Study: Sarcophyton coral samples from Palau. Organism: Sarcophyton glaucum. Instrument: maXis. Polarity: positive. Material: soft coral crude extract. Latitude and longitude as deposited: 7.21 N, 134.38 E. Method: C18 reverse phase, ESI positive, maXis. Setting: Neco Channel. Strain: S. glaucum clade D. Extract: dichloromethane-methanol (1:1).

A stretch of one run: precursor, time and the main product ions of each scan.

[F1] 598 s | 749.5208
749.5205=100.0 497.3055=18.3 493.2742=8.4 184.0545=6.0 498.3083=5.6
313.2649=2.9 494.2796=2.4 746.5596=1.5 746.5956=1.3 747.5803=1.1
239.2216=1.1 475.3262=1.1 499.3116=0.9 243.0700=0.8 314.2669=0.7
689.4993=0.7 309.2289=0.7 341.1959=0.7 495.2848=0.6

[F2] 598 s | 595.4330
595.4326=100.0 593.4508=6.5 339.1835=4.2 577.4225=2.7 341.1977=1.0
307.2130=1.0 283.1537=1.0 340.1871=0.9 335.2474=0.7 343.2170=0.7
592.6724=0.7 578.4175=0.6 121.0385=0.5

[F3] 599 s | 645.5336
520.5061=100.0 502.4950=97.0 264.2551=75.3 521.5104=47.1 503.4974=43.6
642.4793=34.8 280.2514=27.8 643.4871=23.6 265.2591=16.7 500.4776=15.4
518.4919=13.6 262.2390=9.0 582.4571=8.7 281.2552=7.2 504.5024=6.7
501.4818=5.7 522.5217=5.0 95.0583=4.9 519.4944=4.7 256.2508=4.7
121.0754=4.6 627.5204=3.9 247.2262=3.6 126.0070=3.6 83.0565=3.1
343.2127=3.1 583.4650=2.9 387.2384=2.7 135.0916=2.7 111.0909=2.3
97.0731=2.3 107.0590=2.2 266.2630=2.1 149.1097=2.0 387.2044=1.9
282.2663=1.9

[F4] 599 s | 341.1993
341.1988=100.0 339.1811=6.1 93.0425=4.4 135.0925=4.2 181.0659=3.4
223.0804=3.3 159.0923=3.2 297.3213=3.1 298.2750=3.1 177.1085=3.0

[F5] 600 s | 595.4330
595.4324=100.0 339.1838=3.2 577.4214=2.6 593.4461=1.7 283.1547=1.5
341.1989=0.9 321.1727=0.9 578.4259=0.8 107.0597=0.8 335.2464=0.6
343.2151=0.6 340.1859=0.6 579.4330=0.6 159.0953=0.5 161.0760=0.5
173.0758=0.5

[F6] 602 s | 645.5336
520.5049=100.0 502.4955=93.6 264.2564=82.8 521.5076=45.6 280.2506=39.0
503.4993=35.6 643.4858=31.4 518.4893=25.8 642.4819=23.6 265.2587=16.3
500.4773=15.1 262.2429=7.7 522.5125=7.6 627.5191=6.0 97.0731=6.0
504.5041=5.9 501.4809=5.3 583.4697=4.9 519.4899=4.8 121.0774=4.7
585.4899=4.4 281.2583=4.3 282.2666=4.3 387.2438=4.2 586.4915=4.1
126.0068=4.0 247.2280=4.0 95.0578=3.9 642.5432=3.7 109.0741=3.5
135.0939=3.1 83.0562=2.9 581.4532=2.9 584.4791=2.8 256.2512=2.6
107.0584=2.6

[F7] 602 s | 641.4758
641.4747=100.0 502.4940=73.6 264.2555=57.5 520.5058=56.9 639.4601=39.1
385.2304=24.3 280.2502=23.5 581.4504=15.7 518.4868=15.4 500.4790=15.0
325.2037=12.2 262.2418=10.6 383.2097=10.4 638.5406=10.1 582.4547=10.0
503.5006=9.8 579.4407=9.5 521.5049=8.2 583.4656=6.4 639.5375=6.2
519.4894=5.6 387.2443=5.2 627.5245=5.0 149.1112=4.9 384.2138=4.8
386.2264=4.8 327.2211=4.4 197.1139=4.0 580.4399=3.5 323.1878=3.4
501.4848=3.4 95.0567=3.3 638.4428=3.0 135.0935=2.8 265.2517=2.8
93.0414=2.8

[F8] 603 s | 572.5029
280.2512=100.0 274.2398=77.0 257.2132=75.2 145.0783=46.2 554.4865=44.4
159.0943=44.1 95.0563=43.0 281.2501=41.9 258.2126=32.2 173.1130=31.8
109.0750=29.2 131.0626=29.1 569.4504=28.7 161.1125=28.5 570.5124=28.3
81.0377=27.8 133.0769=26.9 147.0946=26.7 286.2260=24.6 105.0431=21.9
107.0593=21.5 123.0930=20.9 121.0749=20.6 231.1927=19.3 555.4877=17.2
189.1421=16.9 119.0593=15.7 135.0928=15.5 191.1613=15.0 570.4224=14.8
149.1099=14.4 163.0907=14.1 275.2312=13.9 263.2202=13.8 135.0552=13.6
292.2499=13.2

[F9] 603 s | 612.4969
612.4960=100.0 609.4441=9.4 610.4543=4.0 355.1806=3.8 343.2140=3.6
609.6716=2.8 353.2032=2.2 610.6740=2.2 359.2094=2.1 135.0966=1.9
357.1961=1.9 344.2155=1.8 345.2277=1.8 553.4260=1.7 609.3585=1.6
93.0421=1.6 180.0448=1.5 282.2698=1.5 183.0987=1.5 149.1085=1.4
299.2961=1.4 173.1136=1.4 569.4123=1.3 151.0925=1.3 360.2209=1.3
181.0662=1.3 271.1535=1.2 341.1962=1.1 177.0696=1.1 555.4373=1.0
237.0952=1.0 332.2433=1.0 610.5519=1.0 353.3829=1.0 310.2993=1.0
556.4467=1.0

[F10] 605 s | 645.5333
502.4943=100.0 520.5046=89.3 264.2560=88.3 503.4977=46.7 521.5096=41.6
280.2511=30.5 643.4885=25.4 500.4829=19.9 642.4803=18.0 518.4905=16.6
265.2568=13.6 504.5054=10.3 262.2385=7.6 501.4817=7.3 256.2504=6.4
519.4942=6.0 627.5212=5.7 522.5117=5.6 387.2383=5.6 327.2208=5.5
585.4822=5.4 281.2553=5.2 386.2333=4.9 121.0757=4.8 583.4606=4.6
385.2274=4.1 581.4508=3.8 325.2041=3.4 579.4321=3.2 135.0926=3.1
109.0749=3.0 79.0233=3.0 107.0581=2.9 126.0079=2.9 586.4861=2.8
81.0408=2.6

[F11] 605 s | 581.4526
581.4524=100.0 325.2034=85.8 579.4382=78.2 323.1872=32.0 327.2178=29.3
326.2066=21.2 107.0586=12.1 295.1919=10.5 324.1917=9.6 328.2239=9.5
267.1983=9.1 159.0957=8.3 121.0752=7.4 133.0781=6.8 211.1317=6.0
147.0939=5.8 185.1141=5.6 145.0800=4.7 93.0410=4.5 578.4304=4.3
157.0820=4.0 173.1127=3.9 149.0739=3.8 175.0921=3.8 109.0380=3.5
119.0589=3.5 143.0634=3.3 285.2084=3.2 187.1299=3.2 171.0964=3.1
227.1621=3.1 131.0603=3.0 175.1274=2.9 109.0757=2.9 149.1114=2.9
105.0445=2.8

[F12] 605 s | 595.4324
595.4315=100.0 593.4153=31.2 341.2000=9.9 339.1820=6.7 592.6699=6.7
579.4327=5.6 337.1696=4.6 531.4382=4.0 592.4783=3.6 343.2159=3.4
593.6801=2.9 340.1848=2.5 565.4211=1.9 338.1689=1.6 163.0897=1.6
529.4195=1.6 145.0775=1.6 327.2170=1.5 133.0773=1.5 283.1558=1.5
173.1122=1.5 315.1801=1.4 592.4246=1.4 167.0460=1.4 342.2052=1.4
551.3973=1.3 311.1937=1.3 323.1852=1.3 221.1022=1.3 135.0928=1.3
197.1115=1.2 539.4158=1.2 325.1984=1.2 321.1706=1.2 84.9989=1.1
151.0915=1.1

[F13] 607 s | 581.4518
579.4366=100.0 325.2029=62.0 581.4528=54.4 323.1885=50.1 326.2063=18.9
107.0592=14.4 324.1889=7.4 121.0766=6.5 119.0611=5.5 327.2148=5.4
267.1957=5.4 147.0926=5.0 133.0786=4.9 159.0956=4.8 171.0950=4.1
173.1123=3.9 175.0911=3.4 161.0737=3.3 157.0794=3.3 131.0623=3.1
105.0434=3.1 135.0918=3.1 93.0420=3.0 163.0895=2.8 185.1152=2.7
199.1331=2.5 578.4391=2.5 187.1325=2.5 225.1468=2.5 109.0395=2.4
143.0621=2.3 149.0734=2.3 211.1299=2.3 227.1641=2.3 109.0759=2.1
307.1916=1.9

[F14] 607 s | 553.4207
553.4211=100.0 550.6262=60.9 551.6310=26.8 551.4070=11.1 536.4952=10.3
518.4942=7.6 297.1702=6.4 299.1850=5.7 252.2183=4.5 551.3478=4.2
284.2842=3.8 355.0630=3.6 121.0782=3.5 537.5036=3.5 119.0609=3.4
519.4980=3.2 296.3182=2.8 95.0586=2.8 301.1984=2.8 221.1346=2.6
239.1253=2.6 300.2814=2.5 147.0912=2.4 93.0418=2.4 159.0976=2.4
318.2953=2.4 551.2766=2.2 550.4887=2.1 133.0746=2.1 235.1159=2.1
282.2757=2.0 142.1351=2.0 217.1802=2.0 184.1530=1.9 266.2718=1.9
300.3121=1.9

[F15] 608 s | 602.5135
599.4615=100.0 600.4639=56.9 347.2153=32.8 147.0934=32.0 301.2053=26.4
343.2126=25.3 315.1871=19.4 161.0771=18.0 145.0787=16.7 121.0772=16.6
531.4314=15.7 175.0889=15.3 119.0618=15.3 159.0955=15.0 161.1119=11.1
183.0954=11.0 107.0590=10.8 267.1953=10.7 135.0924=10.6 345.2273=10.4
163.0898=10.3 157.0785=10.1 197.1140=9.9 169.0818=9.2 185.1141=9.2
201.1109=9.1 109.0751=8.8 344.2195=8.7 149.0734=8.6 175.1250=8.5
213.1470=8.4 285.2077=8.4 131.0631=8.2 151.0881=8.2 532.4413=8.0
187.1284=7.9

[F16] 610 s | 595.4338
595.4326=100.0 593.4193=7.0 592.4403=3.1 283.1538=2.9 339.1844=2.8
341.2000=2.7 335.2478=1.4 592.6785=1.4 325.2052=1.2 343.2097=1.1
337.2085=1.0 531.4268=0.9 499.3690=0.8 537.4296=0.8 577.4196=0.7
579.4365=0.7 107.0591=0.7 593.6833=0.7 135.0935=0.7 340.1889=0.7
581.4578=0.6 121.0768=0.6 310.2976=0.6 323.2041=0.6 157.0805=0.5
593.2958=0.5

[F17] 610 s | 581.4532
581.4521=100.0 579.4368=90.0 325.2037=74.0 327.2195=17.6 326.2067=16.7
323.1874=13.4 578.5017=6.6 578.4250=5.0 149.1108=4.1 307.1925=3.7
324.1931=3.5 133.0759=2.8 282.2619=2.7 328.2240=2.7 147.0958=2.5
107.0609=2.5 171.0981=2.4 579.3184=2.4 121.0760=2.2 119.0596=2.2
175.1276=2.2 265.1813=2.1 267.1957=1.9 329.2277=1.9 578.5704=1.9
175.0898=1.9 262.2406=1.9 93.0418=1.8 177.1082=1.8 161.0755=1.7
280.2521=1.7 157.0818=1.6 299.1886=1.6 264.2594=1.5 183.0960=1.5
187.1337=1.5

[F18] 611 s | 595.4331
595.4324=100.0 283.1552=4.2 592.4404=3.8 593.4279=2.8 339.1849=2.4
499.3705=2.1 335.2475=1.5 341.1972=1.3 325.2017=0.9 531.4352=0.8
284.1581=0.8 343.2201=0.7 159.0945=0.7 340.1860=0.6 592.6780=0.6
336.2514=0.5

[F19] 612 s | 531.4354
531.4366=100.0 529.4180=22.1 262.2388=15.2 280.2501=1.6 529.2203=1.4
528.4243=1.2 250.2349=1.2 283.2532=1.1 403.3104=0.9 469.3503=0.9
95.0604=0.9 277.1633=0.9 529.5593=0.9 378.3022=0.9 119.0610=0.8
295.1754=0.7 405.3265=0.7 490.4737=0.7 514.3868=0.7 161.1121=0.7
513.3993=0.7 111.0878=0.7 407.3124=0.7 273.1878=0.6 488.4697=0.6

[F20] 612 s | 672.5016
416.2527=100.0 417.2581=26.1 352.2518=26.1 672.5020=24.7 418.2502=7.9
608.5015=7.6 670.5512=6.9 669.5094=6.3 353.2570=5.4 669.5807=5.0
331.2566=4.5 218.1372=4.0 609.5052=3.7 670.5016=3.3 357.1962=2.7
610.5041=2.7 109.0758=2.1 613.4742=2.0 119.0598=1.9 355.1744=1.7
355.2207=1.6 419.2558=1.5 669.3324=1.5 354.2734=1.4 401.2285=1.4
356.2173=1.3 611.4664=1.3 615.4985=1.3 161.1108=1.3 325.2064=1.2
531.4359=1.2 612.4589=1.2 133.0779=1.2 345.2373=1.2 137.0705=1.1
150.0683=1.1

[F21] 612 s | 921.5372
625.2224=100.0 643.2322=87.0 645.2350=44.0 644.2344=43.9 626.2241=43.8
627.2183=37.3 921.5357=28.6 642.2244=20.9 628.2198=13.1 646.2345=11.7
583.2112=9.6 593.1952=8.0 904.5284=7.2 585.2172=6.5 903.5381=6.3
918.5799=5.8 565.1978=5.7 905.5237=5.7 607.2549=4.4 918.6970=4.3
595.1942=4.2 584.2102=3.9 906.5273=2.8 575.1829=2.5 919.6326=2.5
639.2756=2.4 919.7521=2.3 355.1827=2.1 623.2606=2.1 582.2001=2.0
608.2639=2.0 611.1984=2.0 558.4844=1.9 581.2615=1.8 594.1951=1.8
919.5278=1.8

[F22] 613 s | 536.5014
262.2393=100.0 263.2430=18.7 280.2507=17.5 250.2383=7.2 256.2489=4.1
281.2543=3.8 518.4916=2.7 94.0369=2.5 264.2455=2.0 533.4496=1.9
119.0605=1.5 245.2126=1.5 251.2402=1.4 121.0757=1.3 133.0777=1.2
93.0406=1.1 282.2644=1.1

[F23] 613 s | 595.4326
595.4340=100.0 341.1990=8.5 593.4473=8.3 499.3669=7.7 339.1848=7.0
592.6705=6.6 592.4406=5.0 531.4408=5.0 325.2061=3.3 593.6832=3.3
539.4364=2.8 342.2015=2.8 529.4228=2.4 340.1894=2.1 283.1514=2.1
343.2113=2.0 537.4280=1.9 226.1996=1.9 500.3712=1.8 121.0774=1.7
533.4493=1.7 133.0759=1.6 532.4393=1.6 574.5178=1.6 159.0939=1.6
284.1550=1.5 541.3807=1.5 171.0953=1.5 593.5667=1.5 147.0935=1.4
327.2167=1.3 123.0965=1.3 310.2127=1.3 306.2758=1.3 592.5756=1.3
235.1176=1.2

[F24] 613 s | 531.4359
262.2396=100.0 531.4343=81.7 529.4201=41.6 280.2509=19.7 250.2406=9.5
256.2490=4.1 94.0375=3.1 109.0743=2.9 219.1930=2.4 161.1102=2.4
529.2219=2.0 245.2080=2.0 83.0544=1.9 121.0763=1.7 107.0576=1.7
528.4049=1.5 500.4772=1.5 250.2084=1.4 407.3009=1.4 469.3578=1.4
133.0812=1.4 95.0584=1.4 237.0945=1.2 529.3513=1.2 233.2106=1.2
93.0447=1.1 220.1904=1.1 471.4298=1.0 518.4800=1.0

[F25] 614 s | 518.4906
262.2394=100.0 263.2434=19.8 280.2515=16.3 250.2386=8.7 256.2497=5.2
281.2552=3.8 94.0384=2.1 515.3499=2.0 518.4901=2.0 135.0928=1.9
264.2458=1.8 245.2115=1.8 121.0761=1.7 251.2419=1.6 79.0242=1.4
133.0824=1.3 500.4843=1.2 193.1765=1.1

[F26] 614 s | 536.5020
262.2394=100.0 263.2431=23.1 280.2510=17.8 250.2394=7.6 281.2551=4.2
256.2497=3.8 94.0368=3.0 518.4912=2.6 245.2114=2.4 264.2484=2.1
282.2664=1.8 133.0767=1.6 251.2416=1.4 121.0762=1.4 119.0620=1.3
135.0941=1.3 122.0738=1.2 95.0538=1.1 109.0752=1.0 91.0264=1.0
219.1930=1.0

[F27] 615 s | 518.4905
262.2388=100.0 263.2437=20.9 280.2508=18.3 250.2363=10.2 281.2540=4.9
94.0369=4.9 518.4832=4.8 256.2494=4.6 515.3492=4.5 121.0762=4.2
245.2126=3.7 133.0764=3.4 95.0583=3.1 516.4282=2.6 515.4028=2.3
516.3537=2.0 119.0572=1.9 515.4446=1.8 233.1420=1.7 109.0733=1.5
500.4903=1.5 85.0739=1.3 233.2086=1.3 91.0251=1.3 149.1079=1.3
265.1729=1.2 105.0401=1.2 123.0924=1.2 195.0822=1.2 251.2399=1.2
282.2575=1.2 106.0465=1.2 264.2581=1.2 249.0962=1.2 489.4735=1.2
137.1134=1.1

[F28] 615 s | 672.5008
416.2532=100.0 672.5011=54.1 352.2536=33.4 417.2559=30.6 608.5039=11.4
353.2559=9.3 418.2515=5.5 609.5084=5.2 669.5166=4.5 218.1382=3.0
670.5727=2.6 669.4584=2.5 669.5889=2.3 354.2620=1.9 670.4868=1.7
150.0670=1.7 219.1447=1.4 355.2168=1.2 370.2606=1.2 357.1927=1.1
377.2953=1.1 615.4595=1.1 610.5140=1.1 419.2495=1.0 613.4772=1.0

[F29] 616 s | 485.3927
485.3929=100.0 109.0735=2.7 330.2031=2.1 482.2737=1.9 219.1954=1.7
184.0550=1.6 240.1854=1.6 361.2253=1.6 325.2057=1.6 447.2811=1.5

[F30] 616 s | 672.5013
672.4995=100.0 416.2530=78.4 352.2510=34.0 417.2568=26.6 608.5022=22.6
353.2584=13.0 609.5058=10.3 218.1352=6.3 418.2548=5.1 669.5379=4.2
670.5166=3.4 670.4891=3.4 354.2648=3.1 284.1849=2.8 669.4860=2.8
610.5057=2.7 670.5634=2.4 419.2535=2.4 613.4675=2.2 401.2249=2.1
150.0682=1.8 355.2798=1.6 338.2410=1.6 219.1406=1.6 383.3595=1.6
355.1736=1.4 385.1929=1.3 165.0696=1.2 611.4604=1.2 657.4770=1.2
315.1826=1.1 357.1950=1.1 384.3661=1.0 530.4324=1.0 612.4760=1.0
413.2968=1.0

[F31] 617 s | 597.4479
597.4474=100.0 341.1993=25.9 595.4352=24.5 343.2142=9.6 342.2028=6.3
499.3734=5.4 339.1828=4.2 579.4427=3.8 531.4326=3.3 313.2050=2.1
594.5495=2.0 594.4543=1.9 344.2194=1.8 327.1763=1.4 159.0604=1.2
595.3655=1.1 533.4646=1.1 284.1543=1.0 539.4429=1.0 215.0864=0.9
314.2393=0.9 500.3813=0.9 529.4287=0.9 216.0934=0.9 109.0743=0.8
149.0310=0.8 175.1246=0.8 339.2172=0.8 285.1664=0.8 595.5476=0.8
265.1238=0.8 481.3706=0.8 577.4241=0.8 271.1548=0.8 213.1084=0.7
327.2298=0.7

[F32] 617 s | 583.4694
581.4523=100.0 583.4668=95.7 325.2035=24.1 327.2191=23.0 580.4491=18.0
580.6382=13.7 328.2263=6.7 329.2225=6.7 282.2656=6.2 581.3752=6.0
123.0928=5.3 581.2743=4.7 213.1488=4.5 581.6379=4.0 581.3186=3.9
296.3236=3.7 111.0569=3.4 299.2946=3.4 121.0777=3.3 324.1975=3.1
131.0635=3.0 562.6323=3.0 133.0768=2.9 264.2523=2.9 291.1445=2.9
81.0424=2.8 119.0606=2.8 326.2015=2.8 301.2065=2.7 209.0618=2.6
233.1001=2.6 105.0459=2.6 145.0807=2.5 187.1312=2.5 107.0586=2.4
201.1507=2.4

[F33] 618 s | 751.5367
751.5355=100.0 497.3050=15.0 495.2899=8.1 361.2655=5.2 498.3084=4.2
496.2937=2.8 313.2602=2.0 392.2836=1.7 749.5369=1.2 362.2700=1.1
184.0535=1.1 581.4461=1.1 269.2141=1.0 475.3250=0.9 307.2886=0.8
145.0279=0.8 311.2493=0.7 748.5024=0.6 203.1602=0.6 239.2207=0.6
99.0171=0.5 294.2997=0.5 582.4537=0.5 748.5822=0.5 499.3059=0.5
219.1938=0.5 329.2401=0.5

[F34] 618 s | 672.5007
672.4990=100.0 416.2525=81.8 352.2509=37.5 417.2546=23.0 608.5018=18.3
609.5042=11.6 353.2516=10.6 669.5510=7.2 669.4910=7.2 418.2546=5.6
670.5449=4.9 354.2661=3.8 284.1855=3.4 370.2627=3.0 610.5162=2.7
218.1349=2.6 341.1966=2.4 670.4552=2.4 135.0918=2.2 401.2237=2.2
669.3759=2.0 387.2346=2.0 419.2553=2.0 175.1253=1.9 381.3445=1.9
95.0579=1.7 383.3606=1.7 629.3704=1.7 614.4661=1.6 613.4771=1.6
147.0946=1.5 355.1796=1.4 187.1284=1.4 209.0517=1.4 136.0490=1.4
611.4624=1.4

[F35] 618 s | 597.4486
597.4478=100.0 595.4310=40.2 341.2001=27.4 343.2130=13.3 342.2050=9.3
339.1849=7.1 529.4183=4.5 531.4335=4.1 594.5423=3.3 313.2064=2.1
595.3637=2.0 537.4247=2.0 594.4663=1.9 267.1997=1.9 339.2171=1.9
135.0929=1.9 540.4456=1.8 161.1175=1.7 175.1307=1.7 159.0974=1.7
344.2267=1.6 148.0985=1.6 105.0439=1.5 577.4184=1.4 203.1604=1.4
580.4520=1.4 255.1969=1.3 143.0593=1.3 499.3654=1.3 532.4523=1.2
429.3286=1.2 254.2005=1.2 594.6704=1.2 133.0781=1.1 299.3003=1.1
579.4346=1.1

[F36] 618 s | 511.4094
511.4084=100.0 508.5800=16.7 282.2661=14.8 254.2333=14.5 256.2486=10.0
509.5853=9.0 283.2494=8.9 509.3949=8.1 341.1948=6.0 356.3841=5.7
342.2001=5.1 357.3789=4.5 123.0185=3.7 95.0577=3.5 135.0934=3.2
509.2486=3.1 253.1975=2.8 163.0532=2.6 251.1824=2.4 251.0740=2.3
303.1908=2.3 240.1243=2.2 299.2915=2.2 340.1844=2.2 221.1035=2.2
209.0584=2.2 411.1616=2.2 445.7839=2.2 237.2059=2.1 226.1981=2.1
256.2862=2.0

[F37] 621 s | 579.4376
579.4369=100.0 323.1876=11.5 577.4230=11.5 325.2029=9.7 327.2165=6.6
121.0754=2.7 324.1938=2.6 107.0597=1.9 577.4804=1.9 576.4609=1.8
145.0785=1.7 157.0811=1.6 151.0898=1.6 109.0739=1.5 133.0749=1.4
135.0927=1.4 301.2105=1.4 143.0632=1.2 149.0732=1.2 119.0600=1.2
326.2076=1.2 321.1803=1.2 173.1094=1.1 131.0632=1.1 159.0963=0.9
191.1218=0.9 95.0208=0.9 295.1902=0.9 93.0428=0.8 213.1507=0.8
137.0727=0.7 201.1456=0.7 535.4642=0.7 123.0911=0.7 577.2935=0.7
156.0695=0.7

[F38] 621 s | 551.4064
551.4055=100.0 296.3197=21.3 297.3330=10.8 298.3369=9.7 508.5255=9.5
549.2886=9.1 193.0631=9.0 159.0927=8.6 536.4999=8.1 280.1746=8.1
282.1727=8.1 297.1721=7.9 324.3496=7.6 549.4019=7.0 299.1895=6.6
209.0605=6.3 301.3336=6.2 135.0958=6.1 280.2596=6.0 325.1133=5.9
549.4608=5.8

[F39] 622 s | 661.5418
661.5389=100.0 331.2534=91.2 332.2539=28.0 659.4766=22.0 579.4406=19.7
405.2925=19.4 303.2563=17.9 341.2019=15.7 313.2596=15.2 658.4869=12.4
658.5494=9.2 175.1304=7.3 109.0761=7.1 255.1961=6.3 179.1230=6.1
314.2625=5.8 406.3029=5.8 423.3027=5.8 203.1272=5.5 315.1889=5.2
280.1785=5.2 189.1472=5.0 355.1855=5.0 149.1087=4.6 333.2592=4.5
177.1085=4.5 600.4776=4.4 95.0585=4.3 133.0801=4.3 342.1963=4.2
187.1296=4.2 367.3338=4.2 599.4756=4.1 186.1143=4.0 598.4502=4.0
175.0919=3.9

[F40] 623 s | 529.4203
529.4212=100.0 212.1483=4.9 373.3143=2.3 527.4000=2.2 158.9407=2.1
508.5681=2.0 526.3007=2.0 407.3189=1.8 283.2486=1.8 223.1105=1.7
418.3337=1.7 455.2001=1.7
